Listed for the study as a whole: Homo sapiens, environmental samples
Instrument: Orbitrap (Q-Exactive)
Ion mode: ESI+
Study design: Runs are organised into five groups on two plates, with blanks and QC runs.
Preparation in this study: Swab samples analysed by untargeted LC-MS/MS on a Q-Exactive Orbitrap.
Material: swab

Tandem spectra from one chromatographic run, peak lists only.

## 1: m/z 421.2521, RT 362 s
strong (>30%): 171.1378 357.2081 358.2120 375.2182
medium (5-30%): 89.0609 149.0232 174.9920 177.0073 189.0087 195.1252 335.1660 337.1823 339.1974 353.1825 355.1920 359.2104 376.2289 377.2181

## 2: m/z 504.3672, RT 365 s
strong (>30%): 235.0518 291.0826 291.1190 347.1444 347.1830 403.2094 404.2133 459.2748
medium (5-30%): 292.0867 292.1209 348.1471 348.1868 404.2578 460.2779
weak (<5%): 109.1020 347.1008 405.2111 504.3640

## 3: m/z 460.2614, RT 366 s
strong (>30%): 119.0857 235.0515 291.0828 291.1189 347.1445 347.1833 403.2102 404.2138
medium (5-30%): 120.0906 135.0804 192.9213 292.0861 292.1227 348.1481 348.1860 357.2082 375.2185 405.2175

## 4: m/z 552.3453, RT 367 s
strong (>30%): 193.1586 221.1538
medium (5-30%): 121.1026 135.1185 137.0978 165.0918 194.1649 222.1598 339.1044 355.0748 404.2074 460.2780
weak (<5%): 85.0774 332.2041 395.1665 403.2068 451.2288 461.2753

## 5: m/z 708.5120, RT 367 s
strong (>30%): 439.2031 495.2657 496.2690 551.3282 607.3910 663.4531
medium (5-30%): 327.0777 383.1402 384.1450 440.2065 552.3322 608.3943 664.4570
weak (<5%): 495.1647 497.2702 553.3472 609.4098 665.4719

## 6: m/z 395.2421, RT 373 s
strong (>30%): 349.2345 395.2407
medium (5-30%): 85.0772 89.0611 109.1023 110.0727 287.2046 303.2338 331.1841 349.1971 350.2438
weak (<5%): 83.0867 85.0660 112.0815 152.0458 305.2140 339.2014

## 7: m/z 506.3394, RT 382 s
strong (>30%): 251.0464 307.1091 363.1716 419.2343
medium (5-30%): 252.0495 308.1125 364.1750 420.2374 475.2968 476.3003
weak (<5%): 251.0218 506.3371

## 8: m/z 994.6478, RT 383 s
strong (>30%): 307.1093 363.1716 419.2339 475.2977 520.3549
medium (5-30%): 251.0509 308.1173 364.1756 420.2376 476.3082 519.2700 520.2805 521.3578
weak (<5%): 89.0606 95.0173 664.9028

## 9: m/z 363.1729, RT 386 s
strong (>30%): 251.0464 307.1096
medium (5-30%): 89.0609 149.0251 251.0228 252.0505 308.1167 363.1775
weak (<5%): 95.0868 97.1027 151.0984 159.1655 169.1788 248.1666 257.1237 258.2303 269.2905 314.2812

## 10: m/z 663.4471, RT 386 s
strong (>30%): 85.0775 190.1091 439.2041 495.2657 496.2682 551.3290 607.4039
medium (5-30%): 87.0929 189.1160 191.1315 247.2096 327.0819 383.1468 384.1468 440.2150 497.2828 552.3380 608.4115

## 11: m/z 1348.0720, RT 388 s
strong (>30%): 307.1094 363.1717 419.2338
medium (5-30%): 81.0713 95.0868 251.0464 308.1132 364.1755 420.2361 475.2962 476.3007 573.4896 574.5018 575.5052 576.5064 599.5130 601.5182
weak (<5%): 600.5170

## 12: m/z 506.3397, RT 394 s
strong (>30%): 251.0464 307.1090 363.1717 364.1754 419.2349
medium (5-30%): 308.1129 420.2378 475.2966 476.3031
weak (<5%): 252.0540

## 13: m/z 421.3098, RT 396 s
strong (>30%): 421.3098
medium (5-30%): 365.2473 366.2505
weak (<5%): 89.0612 95.0870 133.0869 149.0247 171.1398 309.1848 310.1926

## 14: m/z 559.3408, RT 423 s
strong (>30%): 222.9646 279.0271
medium (5-30%): 95.0507 127.0231 128.9247 204.9576 223.9709 278.9992 280.0305 281.0283 335.0897
weak (<5%): 85.0775 149.0978 183.0849 188.9788 224.9633 336.0970

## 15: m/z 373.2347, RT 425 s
strong (>30%): 90.9781 327.2270
medium (5-30%): 89.0613 134.0686 305.6652 328.2339

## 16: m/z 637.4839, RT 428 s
strong (>30%): 233.1901 619.4712 620.4757
medium (5-30%): 177.1297 234.1964 273.1876 293.1570 295.1694 296.1765 349.2215 351.2372 395.2279 405.3040 433.2814 563.4206 564.4221 591.4838 621.4927

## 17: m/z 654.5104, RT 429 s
strong (>30%): 233.1900 619.4718 620.4712
medium (5-30%): 177.1293 295.1742 349.2204 351.2356 433.2773 563.4202 621.4865 637.4919
weak (<5%): 191.1086 234.1961 395.2278 405.3010 581.4244 591.4872 611.9171

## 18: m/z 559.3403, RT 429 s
strong (>30%): 222.9644 279.0272
medium (5-30%): 204.9568 280.0304 281.0281 335.0958
weak (<5%): 85.0770 87.0929 90.9778 95.0502 101.0723 127.0225 128.9241 188.9791 223.9697 254.2867 294.2306 496.0302

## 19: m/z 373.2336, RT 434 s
strong (>30%): 90.9772 327.2272
medium (5-30%): 109.1026 328.2289 373.2391
weak (<5%): 81.0706 117.8718 303.1612

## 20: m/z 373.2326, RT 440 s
strong (>30%): 90.9771 327.2274
medium (5-30%): 328.2305 373.2372
weak (<5%): 80.9492 81.0712 109.1028 221.2647 286.1431

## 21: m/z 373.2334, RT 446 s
strong (>30%): 90.9772 327.2267
medium (5-30%): 327.1931 328.2307 373.2359
weak (<5%): 83.0869 95.0870 319.1160 346.4194

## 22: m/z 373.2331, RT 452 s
strong (>30%): 90.9771 327.2267 373.2370
medium (5-30%): 327.1929 328.2368
weak (<5%): 94.8610 181.0124

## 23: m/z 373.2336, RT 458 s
strong (>30%): 90.9781 327.2264
medium (5-30%): 328.2319 373.2391
weak (<5%): 81.0710 97.1021 144.8103 201.8599 329.6722

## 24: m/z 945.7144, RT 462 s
strong (>30%): 147.0491 877.7199 878.7242
medium (5-30%): 89.0612 95.0175 95.0868 112.9404 133.0868 177.1133 225.0430 310.6722 352.0946 445.2794 658.2733 704.7277 835.5074 879.7446

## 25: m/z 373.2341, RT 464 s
strong (>30%): 80.9485 90.9771 327.2272 328.2304
medium (5-30%): 373.2377
weak (<5%): 158.9657 218.9697

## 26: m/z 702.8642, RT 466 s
strong (>30%): 90.9771 158.9641 226.9514
medium (5-30%): 294.9384 362.9262 430.9135
weak (<5%): 227.9547

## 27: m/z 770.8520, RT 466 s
strong (>30%): 90.9771 158.9641 226.9514
medium (5-30%): 294.9388 362.9262 430.9136
weak (<5%): 227.9545

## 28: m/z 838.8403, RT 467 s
strong (>30%): 90.9782 158.9642 226.9513
medium (5-30%): 89.0612 95.0174 133.0874 147.0493 216.9252 306.8993 362.9265 430.9220
weak (<5%): 80.9491 290.0374 294.9409 296.8680 363.9304 519.9500 815.8212

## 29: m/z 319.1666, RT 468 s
strong (>30%): 184.8889 319.1664
medium (5-30%): 252.8762 274.8544
weak (<5%): 80.9491 90.9772 149.0729 213.1160 216.8528 234.8641 237.1156 262.0639 278.1433 280.0737

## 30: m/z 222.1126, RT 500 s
strong (>30%): 119.0494 155.9747 156.9827 177.9562 178.1253 200.9724 222.1161
medium (5-30%): 89.0613 91.0557 113.9640 135.0460 137.9658 141.9605 149.0255 159.9485 159.9694 163.0408 174.9960

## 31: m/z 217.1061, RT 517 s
strong (>30%): 194.9435 217.1055
medium (5-30%): 84.9607 111.0458 155.0701 172.9549 173.0810 176.9351 195.9461 212.9575
weak (<5%): 83.0504 87.0456 89.0608 129.0556 156.0763 157.0270 191.0614 193.9492

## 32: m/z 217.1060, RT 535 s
strong (>30%): 194.9435 217.1054
medium (5-30%): 111.0456 129.0556 155.0702 157.0273 172.9550 173.0833 195.9461
weak (<5%): 84.9609 87.0455 89.0608 101.0610 129.0718 176.9350 191.0604 193.9490 212.9561
